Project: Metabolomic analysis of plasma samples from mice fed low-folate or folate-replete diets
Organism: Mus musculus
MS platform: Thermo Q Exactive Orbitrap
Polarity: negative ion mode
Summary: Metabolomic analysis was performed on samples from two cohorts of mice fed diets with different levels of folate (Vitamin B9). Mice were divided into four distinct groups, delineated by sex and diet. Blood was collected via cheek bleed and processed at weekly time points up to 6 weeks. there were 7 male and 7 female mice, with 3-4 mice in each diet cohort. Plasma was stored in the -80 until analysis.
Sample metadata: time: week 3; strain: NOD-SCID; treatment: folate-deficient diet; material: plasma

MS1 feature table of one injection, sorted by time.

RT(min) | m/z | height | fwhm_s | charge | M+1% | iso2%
1.70 | 725.515 | 2.9e5 | 11 | 1 | 51 | -
1.70 | 723.499 | 2.5e5 | 11 | 1 | 61 | -
1.70 | 421.334 | 2.4e5 | 15 | - | - | -
1.70 | 91.065 | 2.2e5 | 16 | - | - | -
1.70 | 417.339 | 2.2e5 | 21 | - | - | -
1.70 | 471.349 | 2.0e5 | 25 | - | - | -
1.70 | 509.289 | 1.9e5 | 9 | - | - | -
1.70 | 448.352 | 1.6e5 | 15 | - | - | -
1.70 | 673.485 | 1.3e5 | 9 | - | - | -
1.72 | 259.200 | 2.9e5 | 15 | - | - | -
1.72 | 231.168 | 2.8e5 | 16 | - | - | -
1.72 | 499.310 | 2.5e5 | 17 | - | - | -
1.72 | 210.163 | 2.3e5 | 16 | - | - | -
1.72 | 794.561 | 2.1e5 | 31 | - | - | -
1.72 | 96.735 | 1.9e5 | 21 | - | - | -
1.72 | 521.422 | 1.8e5 | 8 | - | - | -
1.72 | 268.205 | 1.8e5 | 6 | - | - | -
1.72 | 246.191 | 1.7e5 | 11 | - | - | -
1.72 | 776.564 | 1.6e5 | 11 | - | - | -
1.72 | 96.847 | 1.3e5 | 9 | - | - | -
1.73 | 281.133 | 3.8e5 | 15 | - | - | -
1.73 | 281.125 | 3.6e5 | 9 | - | - | -
1.73 | 475.380 | 2.8e5 | 18 | - | - | -
1.73 | 517.391 | 1.9e5 | 16 | - | - | -
1.75 | 463.344 | 3.8e5 | 17 | - | - | -
1.75 | 205.160 | 3.7e5 | 14 | - | - | -
1.75 | 417.302 | 3.6e5 | 13 | - | - | -
1.75 | 390.241 | 3.6e5 | 10 | - | - | -
1.75 | 275.202 | 3.5e5 | 11 | - | - | -
1.75 | 519.407 | 3.1e5 | 15 | - | - | -
1.75 | 750.551 | 2.5e5 | 24 | - | - | -
1.75 | 193.160 | 1.7e5 | 7 | - | - | -
1.75 | 508.277 | 1.7e5 | 18 | - | - | -
1.77 | 239.202 | 5.0e5 | 10 | - | - | -
1.77 | 608.359 | 4.8e5 | 22 | - | - | -
1.77 | 293.213 | 3.9e5 | 16 | - | - | -
1.77 | 255.342 | 3.1e5 | 11 | - | - | -
1.77 | 196.985 | 3.0e5 | 10 | - | - | -
1.77 | 134.865 | 3.0e5 | 23 | - | - | -
1.77 | 446.337 | 2.8e5 | 9 | - | - | -
